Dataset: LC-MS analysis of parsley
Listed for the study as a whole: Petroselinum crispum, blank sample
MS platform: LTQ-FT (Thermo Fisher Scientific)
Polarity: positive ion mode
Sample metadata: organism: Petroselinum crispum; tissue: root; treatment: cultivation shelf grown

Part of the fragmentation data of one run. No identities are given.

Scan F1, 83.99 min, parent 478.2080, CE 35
peak_mz = 284.1628,300.1627,302.2607,318.3310,328.2354,346.2301,404.6729,413.2260,413.9039,432.1629,450.3763,460.3307,469.1144
rel_int = 81,100,6,7,12,25,8,11,5,5,63,48,4

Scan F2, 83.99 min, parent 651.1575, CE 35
peak_mz = 271.0765,433.0740,519.1417,565.0380,633.4063
rel_int = 100,4,71,8,8

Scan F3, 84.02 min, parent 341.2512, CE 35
peak_mz = 149.1187,163.0709,177.1505,191.1260,227.1122,243.2143,245.2240,259.1982,261.2242,287.2303,307.3611,324.3892,325.2987
rel_int = 9,6,19,7,6,7,43,6,5,5,6,43,100

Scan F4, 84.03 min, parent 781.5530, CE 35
peak_mz = 493.6591,498.8408,505.5930,519.4772,541.4220,577.4633,587.6286,593.6447,660.9933,713.9944,749.6483,751.8586,756.5302,763.4426
rel_int = 12,16,15,26,13,42,12,15,18,40,19,16,20,100

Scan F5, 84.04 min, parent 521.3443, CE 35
peak_mz = 183.9773,184.9464,258.1479,307.3566,360.1060,395.9201,472.9390,502.6503,503.6042
rel_int = 52,6,6,5,4,4,4,50,100

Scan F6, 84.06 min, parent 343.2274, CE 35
peak_mz = 149.0611,163.0545,176.9878,191.2098,227.0844,243.1581,245.1993,259.2167,261.2148,287.1791,307.3361,324.2485,325.2354
rel_int = 9,9,26,6,6,9,53,6,5,6,5,35,100

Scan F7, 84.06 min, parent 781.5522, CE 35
peak_mz = 503.5320,541.7668,618.4116,619.2125,660.3257,664.0633,694.3973,721.3647,745.5010,757.5166,762.7809,763.5988,765.5559,768.4967
rel_int = 25,26,25,29,23,30,58,29,31,30,100,43,42,25

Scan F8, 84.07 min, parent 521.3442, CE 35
peak_mz = 184.0278,291.1359,362.7636,407.4915,421.4830,422.1846,460.1950,461.1802,489.4601,494.3325,502.4507,503.2977,505.2465
rel_int = 75,6,6,7,6,5,4,7,5,5,96,100,6

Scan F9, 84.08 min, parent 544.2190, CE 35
peak_mz = 191.0645,202.9673,208.0378,241.0742,275.1965,300.9429,457.4078,477.2240,508.5206,509.2213,525.4437,526.3418,529.4626,534.9210
rel_int = 34,11,60,100,17,75,14,28,26,26,15,51,15,11

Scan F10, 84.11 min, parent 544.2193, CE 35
peak_mz = 191.0615,208.0191,241.0776,269.0570,301.1983,457.3311,469.2734,477.2502,502.9834,508.4089,509.0517,512.4659,525.4155,526.5529
rel_int = 24,53,100,11,93,14,19,22,17,16,10,10,17,60

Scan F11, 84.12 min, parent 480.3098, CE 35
peak_mz = 302.1187,339.3539,419.3963,452.4101,462.2170
rel_int = 5,100,5,7,12

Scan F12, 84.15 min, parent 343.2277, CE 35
peak_mz = 147.9810,162.0714,174.0791,188.1154,189.0490,193.1010,205.0238,206.0314,207.1670,286.2293,309.2477,326.3847,327.2238,328.2595
rel_int = 16,71,18,22,30,14,35,34,31,100,17,26,47,95

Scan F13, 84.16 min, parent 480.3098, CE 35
peak_mz = 339.3221,462.3312
rel_int = 100,11

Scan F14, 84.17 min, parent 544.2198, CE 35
peak_mz = 191.0569,207.9073,235.0465,241.0954,268.8609,275.1551,301.0921,337.2859,457.2003,477.0100,508.8509,525.3052,526.2462,526.8654
rel_int = 16,48,11,100,26,9,55,9,19,35,23,14,22,9

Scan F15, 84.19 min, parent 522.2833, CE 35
peak_mz = 337.3105,504.1958
rel_int = 100,12

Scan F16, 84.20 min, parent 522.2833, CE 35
peak_mz = 337.3145,338.3143,505.3581
rel_int = 30,100,12

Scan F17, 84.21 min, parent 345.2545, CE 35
peak_mz = 148.0198,159.9445,161.0128,162.0277,173.9932,187.9551,189.0410,205.0892,206.0133,207.0572,286.2345,300.2991,326.3408,328.2612
rel_int = 24,20,13,88,20,26,33,40,37,31,100,14,16,94

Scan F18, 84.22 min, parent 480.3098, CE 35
peak_mz = 339.3213,462.3224
rel_int = 100,4

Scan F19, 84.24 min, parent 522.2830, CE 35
peak_mz = 337.3329,338.3607,504.4019,505.3317
rel_int = 35,100,4,13

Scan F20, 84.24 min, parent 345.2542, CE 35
peak_mz = 148.0032,159.9693,161.1028,162.0489,174.0419,188.0696,189.0366,205.0420,206.0629,207.0601,286.2417,300.2742,327.2193,328.2966
rel_int = 19,18,15,78,17,24,30,39,37,30,100,13,16,89

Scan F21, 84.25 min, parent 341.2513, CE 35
peak_mz = 121.0071,135.0630,247.2534,323.2568
rel_int = 5,6,6,100

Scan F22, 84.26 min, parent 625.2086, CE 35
peak_mz = 241.2289,349.1047,384.2346,443.2898,469.5134,487.0466,504.3323,505.1224,579.2397,581.3984,588.4255,591.1127,606.6339,607.3268
rel_int = 7,21,7,5,5,100,7,7,11,8,5,5,14,69

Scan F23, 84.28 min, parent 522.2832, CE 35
peak_mz = 337.3320,338.3224,505.2191
rel_int = 27,100,14

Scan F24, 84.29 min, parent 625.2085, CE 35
peak_mz = 241.0732,349.2595,351.1736,367.1425,384.1517,443.2564,469.2670,487.1216,504.4628,505.1546,560.3093,566.3701,606.7778,607.4438
rel_int = 15,19,9,8,12,8,5,100,8,17,5,8,25,73

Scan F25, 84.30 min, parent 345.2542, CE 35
peak_mz = 148.0741,160.0470,161.1083,162.0511,174.0849,188.1057,189.0366,205.0766,206.0874,207.1072,286.2385,287.2506,328.3256,329.3580
rel_int = 23,22,15,92,22,25,37,44,45,38,100,23,88,23

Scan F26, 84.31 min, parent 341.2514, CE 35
peak_mz = 121.0014,134.9898,247.2084,323.3141
rel_int = 5,6,7,100

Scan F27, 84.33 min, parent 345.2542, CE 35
peak_mz = 148.0774,160.0395,161.2055,162.1018,174.0793,188.0806,189.0690,205.1289,206.1415,207.1366,286.3091,300.3369,328.2336,329.3308
rel_int = 24,20,19,87,19,26,36,43,46,37,100,13,98,18

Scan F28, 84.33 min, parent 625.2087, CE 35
peak_mz = 241.0624,349.2188,367.1511,469.2796,486.0308,487.1073,503.9759,589.3677,606.6741,607.3483
rel_int = 18,21,13,9,6,100,16,6,13,50

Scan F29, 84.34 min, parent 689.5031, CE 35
peak_mz = 274.2503,345.3220,438.4637,443.5095,508.2256,529.3427,540.2997,603.7845,606.5632,645.3769,651.5375,657.1525,670.7479,671.3899
rel_int = 18,61,18,18,18,20,22,21,44,22,28,46,61,100

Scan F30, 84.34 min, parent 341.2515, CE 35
peak_mz = 134.9386,231.1492,323.2435
rel_int = 5,4,100

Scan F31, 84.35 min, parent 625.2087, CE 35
peak_mz = 241.1622,242.0331,291.3414,357.3477,365.7857,368.1940,373.3588,487.4726,488.2134,566.1243,590.4514,600.5027,607.3856,608.3328
rel_int = 12,11,10,11,13,10,15,37,77,13,17,10,47,100

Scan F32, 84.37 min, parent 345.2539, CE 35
peak_mz = 148.0914,160.0840,161.0764,162.0992,174.0491,188.1574,189.0897,205.0997,206.1452,207.1312,286.2985,287.2597,328.2335,329.2786
rel_int = 25,20,17,94,21,26,33,42,49,36,100,19,99,19

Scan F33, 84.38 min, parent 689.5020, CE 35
peak_mz = 289.1886,345.3833,502.1167,509.1596,527.2400,563.7863,594.9977,624.2995,625.4669,640.3814,643.5775,670.7874,671.3908,672.4838
rel_int = 17,52,9,10,11,10,11,10,15,9,19,34,100,31

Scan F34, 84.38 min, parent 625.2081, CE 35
peak_mz = 350.2958,373.3068,391.1390,486.1674,487.0545,488.1873,506.1055,520.8367,527.3367,562.4703,582.4182,593.6765,607.4685,608.3735
rel_int = 13,12,6,8,23,43,11,5,6,14,7,7,29,100

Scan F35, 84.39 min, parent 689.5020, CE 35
peak_mz = 448.4914,452.4182,465.5468,557.5465,576.4820,606.4443,609.1240,631.6517,646.8978,658.5621,659.1927,671.4056,672.4381,676.3578
rel_int = 26,11,13,9,17,19,12,19,13,23,14,19,100,12

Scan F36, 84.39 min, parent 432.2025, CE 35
peak_mz = 153.0477,204.0851,216.1277,238.0797,244.1283,254.1927,262.2379,264.1379,272.3257,280.1721,314.2913,388.4262,413.4925,414.3588
rel_int = 13,17,20,9,14,10,8,29,11,15,100,7,10,16

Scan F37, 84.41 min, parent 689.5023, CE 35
peak_mz = 328.3379,345.4141,435.2811,507.6782,509.9461,559.5046,560.7133,574.6137,643.7186,647.7684,657.7608,659.4897,670.6987,671.4402
rel_int = 14,100,9,11,14,12,10,10,12,14,8,13,34,38

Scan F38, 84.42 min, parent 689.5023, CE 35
peak_mz = 345.3286,378.2508,518.9093,570.6066,574.2843,589.9529,605.6137,607.7090,611.6680,646.4214,649.8322,654.4621,669.3575,672.3251
rel_int = 30,13,28,24,11,13,15,12,12,11,14,18,25,100

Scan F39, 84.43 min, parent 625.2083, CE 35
peak_mz = 241.1332,349.1780,373.3089,395.3240,470.2868,487.1027,487.9999,505.1916,554.5128,563.4474,581.7069,582.4194,607.4030,608.4214
rel_int = 15,7,8,8,8,29,74,8,10,7,8,11,22,100

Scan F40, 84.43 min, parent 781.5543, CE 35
peak_mz = 416.9445,437.2073,613.2742,630.5983,635.2015,652.5899,717.3383,727.9163,734.7739,747.1435,748.7776,760.8920,763.5153,765.0395
rel_int = 25,26,57,29,26,24,28,33,31,39,24,24,100,32

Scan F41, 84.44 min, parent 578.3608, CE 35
peak_mz = 248.1816,331.3038,398.3644,402.4491,403.4691,452.4403,473.2624,496.4987,560.4261
rel_int = 9,46,43,100,9,5,6,12,19

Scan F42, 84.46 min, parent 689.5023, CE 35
peak_mz = 251.3109,345.3129,371.2589,514.5939,531.2338,573.4161,590.3134,606.5452,607.8052,625.3426,625.9978,644.3040,672.2203,672.8886
rel_int = 17,25,15,15,16,23,33,50,17,32,17,27,100,19

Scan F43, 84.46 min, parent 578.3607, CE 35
peak_mz = 248.1566,331.3365,385.2896,398.2906,402.4025,403.3953,440.3359,452.4136,496.5349,550.5584,560.5105
rel_int = 11,45,4,45,100,8,4,6,13,5,17

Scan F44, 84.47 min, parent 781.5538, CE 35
peak_mz = 367.4528,437.3664,506.3860,571.4464,633.6110,667.5145,681.3388,690.5015,712.0209,723.0529,724.1246,763.1078,763.7206,772.0825
rel_int = 17,38,21,19,32,21,24,23,48,24,17,100,26,18

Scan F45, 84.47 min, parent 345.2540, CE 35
peak_mz = 147.9726,161.0624,162.0215,163.0975,189.0107,190.0973,205.0619,206.0785,207.1136,208.0880,286.2275,287.2590,329.3098,330.3611
rel_int = 18,19,60,53,31,24,20,46,43,22,15,100,96,18

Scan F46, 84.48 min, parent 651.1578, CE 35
peak_mz = 271.1527,403.3086,519.1601,565.1924,619.6439,633.5069
rel_int = 100,4,69,6,5,6

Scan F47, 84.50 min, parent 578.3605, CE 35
peak_mz = 222.1727,248.1832,331.3096,398.4055,402.4369,403.4399,440.4141,496.4988,560.4383
rel_int = 4,7,48,50,100,6,5,10,21

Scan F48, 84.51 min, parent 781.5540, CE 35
peak_mz = 392.3832,437.2375,501.4064,521.5157,541.1096,546.4557,603.5377,617.0859,678.4345,692.5656,730.5132,749.0759,763.2287,763.8766
rel_int = 14,80,25,26,17,15,30,23,18,14,15,19,100,47

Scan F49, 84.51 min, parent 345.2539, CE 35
peak_mz = 148.0726,161.0624,162.0499,163.0316,189.0119,190.0230,205.0970,206.0800,207.0735,208.0558,287.2596,288.2257,329.2240,330.2482
rel_int = 18,19,59,55,30,23,20,46,42,26,96,20,100,22

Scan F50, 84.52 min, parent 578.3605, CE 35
peak_mz = 248.1825,331.2881,332.3019,398.2997,399.3473,402.3743,403.4413,440.2858,452.3309,496.4865,497.4620,550.5485,560.5123,561.5504
rel_int = 11,42,10,41,11,100,24,4,5,10,5,4,14,6

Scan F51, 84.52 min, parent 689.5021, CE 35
peak_mz = 327.0406,335.1033,345.2195,436.8054,556.3444,568.5375,591.8804,626.6132,640.0544,645.3703,647.1815,673.6031,674.3895,676.6268
rel_int = 30,54,53,28,35,29,28,61,51,33,57,100,54,73

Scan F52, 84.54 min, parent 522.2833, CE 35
peak_mz = 337.2997,503.6724,504.3112
rel_int = 100,4,10

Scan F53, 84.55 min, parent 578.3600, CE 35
peak_mz = 248.1355,331.3007,332.3661,384.3124,398.3062,399.4092,402.4161,403.4932,440.3811,496.4192,560.4562,561.5471
rel_int = 10,41,10,4,44,10,100,25,4,10,16,6

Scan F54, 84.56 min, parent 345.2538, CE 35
peak_mz = 147.9885,161.0143,162.0454,163.0302,189.0073,190.0436,205.0983,206.0863,207.0936,208.1567,287.2468,288.3113,329.2969,330.3652
rel_int = 18,21,59,54,35,25,18,50,44,25,100,15,94,19

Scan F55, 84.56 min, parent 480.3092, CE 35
peak_mz = 339.4097,462.3901
rel_int = 100,11

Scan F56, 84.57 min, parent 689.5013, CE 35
peak_mz = 269.2681,279.2989,311.1904,351.2521,399.4435,495.1480,520.5082,536.2208,545.1398,571.3707,645.3093,662.4954,672.6978,673.5757
rel_int = 17,16,20,18,45,30,21,40,18,22,31,19,51,100

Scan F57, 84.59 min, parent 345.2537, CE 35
peak_mz = 148.0133,160.0160,161.0316,162.0333,174.0216,188.0595,189.1290,193.1516,205.0662,206.0392,207.1789,286.2389,300.2939,328.2815
rel_int = 20,19,14,84,21,24,31,12,39,39,31,100,13,90

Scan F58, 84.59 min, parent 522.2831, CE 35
peak_mz = 337.3144,503.6995,504.4411
rel_int = 100,7,10

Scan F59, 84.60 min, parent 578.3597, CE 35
peak_mz = 177.0743,222.1483,248.1190,331.2606,332.3729,398.3271,399.2809,402.3856,403.4619,440.3943,496.3936,550.5814,560.4445,561.5623
rel_int = 4,4,10,43,9,44,9,100,25,6,13,4,13,6

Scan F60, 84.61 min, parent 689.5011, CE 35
peak_mz = 283.1166,379.8634,423.2039,448.5123,461.4579,533.4122,539.3434,549.2355,566.3631,633.1924,646.5731,668.0913,675.2270,681.7813
rel_int = 53,55,71,69,65,65,62,53,100,55,62,64,77,68

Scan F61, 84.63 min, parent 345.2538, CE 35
peak_mz = 148.0885,160.0722,161.1630,162.0438,174.0875,188.0730,189.0478,193.1237,205.0867,206.0887,207.1030,286.2359,300.3077,328.2998
rel_int = 20,18,16,81,18,26,31,12,41,38,31,100,13,88

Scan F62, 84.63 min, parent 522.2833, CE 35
peak_mz = 337.3098,503.6891,504.4114
rel_int = 100,5,11

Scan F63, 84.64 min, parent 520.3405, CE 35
peak_mz = 184.0116,502.3835
rel_int = 39,100

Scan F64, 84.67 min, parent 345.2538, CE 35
peak_mz = 148.0979,160.0089,161.0150,162.0291,174.1262,188.0876,189.0424,193.1285,205.0558,206.0792,207.0873,286.2157,300.2582,328.2762
rel_int = 19,21,14,86,21,28,32,11,41,40,32,100,13,95

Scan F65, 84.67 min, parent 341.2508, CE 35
peak_mz = 135.0618,151.0169,189.1328,191.1905,203.1600,217.1573,229.1029,231.1926,243.2349,245.1678,257.2342,285.2812,299.3546,323.2621
rel_int = 7,10,8,7,9,14,7,8,5,7,10,13,5,100

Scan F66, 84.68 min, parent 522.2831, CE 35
peak_mz = 337.2820,338.2963,505.2633
rel_int = 12,100,15

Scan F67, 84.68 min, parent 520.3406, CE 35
peak_mz = 184.0549,502.5246
rel_int = 53,100

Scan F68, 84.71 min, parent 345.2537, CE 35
peak_mz = 148.0678,160.0708,161.1351,162.0945,174.0699,188.1011,189.0639,205.0845,206.0906,207.1161,286.2715,287.2632,328.3085,329.3619
rel_int = 26,23,18,98,21,26,39,45,48,39,100,20,91,21

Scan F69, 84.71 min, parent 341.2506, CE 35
peak_mz = 121.0621,135.1255,151.0254,191.1507,203.1930,217.0977,229.2155,231.1570,245.2816,247.3053,259.1727,285.2350,299.2275,323.2579
rel_int = 6,6,9,7,8,12,6,9,7,8,6,8,6,100

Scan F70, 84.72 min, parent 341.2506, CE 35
peak_mz = 172.0147,186.0543,193.1415,200.0661,205.0552,219.1077,233.1404,243.1316,245.1215,272.3426,284.2256,324.3115,325.3131,326.2549
rel_int = 11,26,17,12,54,11,26,43,20,15,100,21,55,33

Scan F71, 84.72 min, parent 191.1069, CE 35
peak_mz = 91.0085,92.9841,104.9661,107.0061,117.0266,118.9811,121.0126,135.0928,145.0077,148.9693,155.0756,163.0202,172.9826
rel_int = 9,5,9,8,15,7,5,10,65,20,55,53,100

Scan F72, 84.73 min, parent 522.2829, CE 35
peak_mz = 338.3753,435.2129,504.5746,505.4460
rel_int = 100,5,8,16

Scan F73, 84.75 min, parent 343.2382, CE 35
peak_mz = 172.0344,186.1137,193.1160,200.1449,205.0599,219.2071,233.1218,243.1424,245.1485,272.2409,284.2394,324.2839,325.2822,326.3209
rel_int = 12,24,16,12,50,10,26,33,17,13,100,11,35,37

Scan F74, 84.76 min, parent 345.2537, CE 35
peak_mz = 148.0581,160.0411,161.0468,162.0714,173.9745,187.9729,189.0309,205.0673,206.0927,207.1045,286.2727,287.2872,328.2977,329.2740
rel_int = 25,20,18,92,24,28,39,45,46,40,100,21,89,25

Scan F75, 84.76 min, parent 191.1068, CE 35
peak_mz = 90.9919,92.9966,105.0094,107.0462,117.0247,119.0607,120.9584,135.0168,145.0493,148.9374,155.0086,163.0037,173.0427
rel_int = 10,6,9,10,15,7,6,9,68,21,60,56,100

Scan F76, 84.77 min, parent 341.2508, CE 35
peak_mz = 135.0549,151.0003,189.1037,191.1533,203.1560,217.1494,231.1453,245.2055,247.2374,257.2098,259.0267,285.2669,299.2447,323.3459
rel_int = 5,7,5,4,6,9,8,7,7,9,5,8,5,100

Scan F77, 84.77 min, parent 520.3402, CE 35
peak_mz = 184.0750,502.4376
rel_int = 56,100

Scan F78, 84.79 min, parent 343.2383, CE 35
peak_mz = 172.0975,186.1865,193.1305,200.1047,205.1342,219.1164,228.1833,233.2105,243.1796,245.1601,272.2458,284.2115,325.3257,326.2748
rel_int = 13,27,15,15,54,10,9,24,37,20,11,100,25,35

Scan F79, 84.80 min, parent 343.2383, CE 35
peak_mz = 172.0915,186.1349,193.1277,200.1534,205.1139,233.1349,243.2045,244.1900,245.1428,272.2408,284.2389,285.2334,325.2678,326.2566
rel_int = 13,31,15,14,49,20,40,13,20,12,100,22,18,37

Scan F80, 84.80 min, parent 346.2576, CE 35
peak_mz = 147.9788,160.0407,161.0947,162.0653,174.1198,188.0879,189.0427,205.0504,206.0823,207.1770,286.2200,287.2665,328.3196,329.3784
rel_int = 23,16,17,85,19,23,30,42,47,36,100,21,84,23

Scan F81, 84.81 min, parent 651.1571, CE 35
peak_mz = 271.1671,433.1097,519.2156,565.2766,632.9241
rel_int = 100,5,60,5,7

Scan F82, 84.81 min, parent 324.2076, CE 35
peak_mz = 268.1198
rel_int = 100

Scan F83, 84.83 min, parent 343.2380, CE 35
peak_mz = 172.1043,186.1523,193.1852,200.1742,205.1241,233.2085,243.2040,244.2225,245.1956,272.3187,284.2568,285.2673,325.3097,326.3024
rel_int = 14,28,14,15,46,18,39,14,19,12,100,18,15,34

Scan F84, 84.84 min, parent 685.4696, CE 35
peak_mz = 221.1091,343.2845,356.2369,429.3961,430.2025,493.4114,513.8174,524.2416,612.7444,625.6577,635.4867,641.3582,667.1586,667.8678
rel_int = 26,29,16,40,62,35,22,12,14,12,10,14,100,12

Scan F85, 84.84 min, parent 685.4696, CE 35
peak_mz = 342.8320,415.4707,430.1364,432.1641,448.1652,494.5851,508.1831,516.1813,632.4305,651.4940,658.9382,665.1960,668.5585,669.5096
rel_int = 29,66,40,36,30,97,35,42,29,33,29,37,100,84

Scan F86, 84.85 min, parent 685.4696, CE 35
peak_mz = 343.2213,344.3115,361.4072,379.4137,429.0797,430.8940,493.3132,494.6984,508.4400,530.3726,567.4242,654.3194,655.3352,668.0523
rel_int = 64,32,34,68,42,100,37,45,40,37,34,36,54,74

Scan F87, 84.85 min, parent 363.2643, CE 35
peak_mz = 320.2015,328.3709,331.2908,343.3804,346.3707
rel_int = 100,4,22,5,12

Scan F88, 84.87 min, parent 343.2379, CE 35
peak_mz = 172.1038,186.1238,193.2100,200.1642,205.0974,233.1465,243.1911,244.2328,245.2032,272.2924,284.2690,285.2591,325.3694,326.2981
rel_int = 13,28,13,14,43,17,40,15,19,11,100,18,15,32

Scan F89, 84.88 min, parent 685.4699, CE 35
peak_mz = 324.0381,341.1950,342.1760,343.3548,356.2075,429.1539,430.1711,464.3817,492.7001,523.3078,524.0662,625.5202,640.3694,667.4276
rel_int = 16,38,18,64,21,42,100,20,29,54,35,36,14,32

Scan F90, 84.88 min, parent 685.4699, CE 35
peak_mz = 341.0167,343.0004,357.0847,430.1813,431.1090,476.4943,493.4416,494.5726,515.2340,524.7295,626.5544,667.6473,668.4120,670.1442
rel_int = 13,47,20,21,63,12,100,52,29,25,24,18,63,14

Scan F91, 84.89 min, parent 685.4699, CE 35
peak_mz = 264.1625,400.1409,462.2782,477.1959,491.7443,494.4991,505.5883,515.8929,529.0041,614.2405,643.1852,652.0513,669.4406,670.1568
rel_int = 18,14,23,18,20,25,29,16,16,14,19,26,100,73
